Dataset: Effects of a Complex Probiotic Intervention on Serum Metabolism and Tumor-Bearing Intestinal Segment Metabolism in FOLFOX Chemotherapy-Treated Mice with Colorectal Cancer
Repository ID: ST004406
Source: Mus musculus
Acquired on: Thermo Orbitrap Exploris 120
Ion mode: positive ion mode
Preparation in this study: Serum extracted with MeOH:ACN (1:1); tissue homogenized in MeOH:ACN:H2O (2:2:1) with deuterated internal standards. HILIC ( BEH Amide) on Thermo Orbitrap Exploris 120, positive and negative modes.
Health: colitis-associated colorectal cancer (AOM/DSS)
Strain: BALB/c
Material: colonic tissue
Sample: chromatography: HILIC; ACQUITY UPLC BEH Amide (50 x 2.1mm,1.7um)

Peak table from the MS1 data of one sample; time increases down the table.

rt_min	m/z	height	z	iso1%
1.91	335.221	4.0e5	-	-
1.91	393.224	3.7e5	-	-
1.91	294.080	3.4e5	-	-
1.92	786.402	2.3e6	1	52
1.92	124.086	1.3e6	-	-
1.92	574.316	8.9e5	-	-
1.92	124.337	4.3e5	-	-
1.92	438.318	3.8e5	-	-
1.92	302.207	3.0e5	-	-
1.92	119.035	3.0e5	-	-
1.92	515.313	2.7e5	-	-
1.93	976.641	1.9e6	-	-
1.93	138.043	1.2e6	-	-
1.93	622.430	6.0e5	-	-
1.93	83.379	5.0e5	-	-
1.93	548.347	4.8e5	-	-
1.93	357.188	3.2e5	-	-
1.93	570.457	3.0e5	-	-
1.93	411.057	1.9e5	-	-
1.94	502.291	2.2e6	-	-
1.94	516.305	2.0e6	1	28
1.94	532.279	1.7e6	-	-
1.94	772.385	1.2e6	-	-
1.94	332.096	9.7e5	-	-
1.94	295.165	4.5e5	-	-
1.94	287.086	1.8e5	-	-
1.96	518.266	1.7e6	-	-
1.96	170.117	1.6e6	-	-
1.96	267.133	1.5e6	-	-
1.96	285.082	1.4e6	-	-
1.96	188.128	1.2e6	-	-
1.96	528.342	1.1e6	-	-
1.96	327.141	6.7e5	-	-
1.96	153.040	6.3e5	-	-
1.96	137.039	6.2e5	-	-
1.96	171.055	4.7e5	-	-
1.96	526.431	2.6e5	-	-
1.96	211.039	2.5e5	-	-
1.96	313.051	2.1e5	-	-
1.97	485.235	7.5e5	-	-
1.97	377.145	7.3e5	-	-
1.97	544.316	6.8e5	-	-
1.97	138.054	6.5e5	-	-
1.97	949.620	4.9e5	-	-
1.97	210.110	4.4e5	-	-
1.97	516.341	3.8e5	-	-
1.97	310.045	3.5e5	-	-
1.97	532.316	2.7e5	-	-
1.97	362.207	2.2e5	-	-
1.98	349.096	1.7e6	1	17
1.98	490.291	1.4e6	1	24
1.98	560.336	1.4e6	1	26
1.98	919.613	1.1e6	-	-
1.98	736.425	7.7e5	-	-
1.98	744.356	6.7e5	-	-
1.98	436.281	6.4e5	-	-
1.98	174.102	3.4e5	-	-
1.98	514.231	3.3e5	-	-
1.98	81.045	2.1e5	-	-
1.98	650.394	1.7e5	-	-
1.99	502.326	2.1e6	1	28
1.99	584.371	1.7e6	1	33
1.99	518.300	1.7e6	-	-
1.99	490.327	1.6e6	1	24
1.99	734.410	1.5e6	1	36
1.99	124.039	1.2e6	-	-
1.99	506.302	9.5e5	1	24
1.99	171.149	8.9e5	-	-
1.99	288.217	4.1e5	-	-
1.99	756.392	4.0e5	-	-
1.99	474.259	3.5e5	-	-
1.99	294.090	3.1e5	-	-
1.99	169.060	2.7e5	-	-
1.99	448.317	2.7e5	-	-
1.99	310.201	2.5e5	-	-
2.00	412.305	1.4e6	-	-
2.00	118.032	1.2e6	-	-
2.00	314.145	1.2e6	-	-
2.00	120.102	8.4e5	-	-
2.00	465.317	8.1e5	-	-
2.00	402.321	5.8e5	-	-
2.00	486.295	3.0e5	-	-
2.00	113.071	3.0e5	-	-
2.00	390.161	2.3e5	-	-
2.00	135.003	2.1e5	-	-
2.00	131.081	2.0e5	-	-
2.00	329.025	2.0e5	-	-
2.00	171.091	1.6e5	-	-
2.00	143.081	1.4e5	-	-
2.01	196.080	9.5e5	-	-
2.01	708.394	9.1e5	-	-
2.01	128.143	8.1e5	-	-
2.01	452.312	8.1e5	-	-
2.01	174.098	3.9e5	-	-
2.01	382.147	3.8e5	-	-
2.01	110.071	3.7e5	-	-
2.01	212.054	3.5e5	-	-
2.01	289.150	3.5e5	-	-
2.01	357.117	3.1e5	-	-
2.01	111.091	2.4e5	-	-
2.01	402.205	1.8e5	-	-
2.01	291.091	1.6e5	-	-
2.01	292.096	1.5e5	-	-
2.02	478.269	2.0e6	1	23
2.02	127.098	1.8e6	-	-
2.02	386.290	1.4e6	1	21
2.02	476.311	1.4e6	1	25
2.02	492.284	1.0e6	-	-
2.02	107.049	7.1e5	-	-
2.02	97.076	6.8e5	-	-
2.02	500.251	5.2e5	-	-
2.02	484.277	4.7e5	-	-
2.02	730.376	3.3e5	-	-
2.02	184.144	1.9e5	-	-
2.03	108.055	1.6e6	-	-
2.03	392.021	5.9e5	-	-
2.03	100.039	1.8e5	-	-
2.03	179.081	1.4e5	-	-
2.03	137.107	1.3e5	-	-
2.04	198.062	1.4e6	-	-
2.04	384.274	9.7e5	-	-
2.04	426.298	9.7e5	-	-
2.04	332.218	5.2e5	-	-
2.04	286.201	4.4e5	-	-
2.04	376.047	4.1e5	-	-
2.04	172.083	3.9e5	-	-
2.04	186.112	3.7e5	-	-
2.04	102.102	2.7e5	-	-
2.04	407.995	1.9e5	-	-
2.04	175.086	1.4e5	-	-
2.06	393.225	2.6e5	-	-
2.06	179.118	2.2e5	-	-
2.07	540.366	1.8e6	1	28
2.07	412.282	6.9e5	-	-
2.07	104.992	3.1e5	-	-
2.07	258.108	3.0e5	-	-
2.07	374.290	1.9e5	-	-
2.07	200.996	1.7e5	-	-
2.07	159.028	1.4e5	-	-
2.08	177.066	2.1e5	-	-
2.08	146.092	1.6e5	-	-
2.09	274.201	1.5e6	1	15
2.09	288.192	1.1e6	-	-
2.09	88.050	4.0e5	-	-
2.09	344.243	3.9e5	-	-
2.10	360.274	2.3e6	-	-
2.10	160.133	1.6e6	1	9
2.10	174.038	5.5e5	-	-
2.10	113.046	4.9e5	-	-
2.10	190.012	4.2e5	-	-
2.10	316.309	3.0e5	-	-
2.10	273.048	2.8e5	-	-
2.10	123.055	2.5e5	-	-
2.10	457.204	2.2e5	-	-
2.10	257.074	2.2e5	-	-
2.10	135.091	2.2e5	-	-
2.11	120.055	1.8e6	-	-
2.11	349.096	1.8e6	1	15
2.11	163.050	1.3e6	-	-
2.11	512.334	1.3e6	-	-
2.11	358.259	9.1e5	-	-
2.11	281.149	7.1e5	1	15
2.11	426.321	3.8e5	-	-
2.11	99.055	3.6e5	-	-
2.11	126.102	2.7e5	-	-
2.11	335.221	2.0e5	-	-
2.11	168.065	1.8e5	-	-
2.11	298.114	1.8e5	-	-
2.11	166.073	1.5e5	-	-
2.11	193.144	1.5e5	-	-
2.13	108.055	2.0e6	1	6
2.13	267.134	1.5e6	-	-
2.13	293.059	1.3e6	1	10
2.13	70.029	1.0e6	-	-
2.13	87.055	5.0e5	-	-
2.13	88.087	4.4e5	-	-
2.13	331.015	2.8e5	-	-
2.13	315.041	2.4e5	1	33
2.13	342.238	1.8e5	-	-
2.13	150.055	1.6e5	-	-
2.14	498.319	5.1e5	-	-
2.14	129.066	3.5e5	-	-
2.14	268.104	1.8e5	-	-
2.15	123.941	5.6e5	-	-
2.15	97.039	4.3e5	-	-
2.15	148.039	4.3e5	-	-
2.15	379.295	4.3e5	-	-
2.15	272.185	3.5e5	-	-
2.15	88.076	3.1e5	-	-
2.15	208.918	2.3e5	-	-
2.15	224.892	2.0e5	-	-
2.16	107.967	7.3e5	-	-
2.16	139.915	4.8e5	-	-
2.16	125.071	2.5e5	-	-
2.16	340.137	1.7e5	-	-
2.16	181.133	1.7e5	-	-
2.16	456.332	1.6e5	-	-
2.17	345.144	2.4e5	1	35
2.17	101.107	2.2e5	-	-
2.19	233.149	1.3e6	-	-
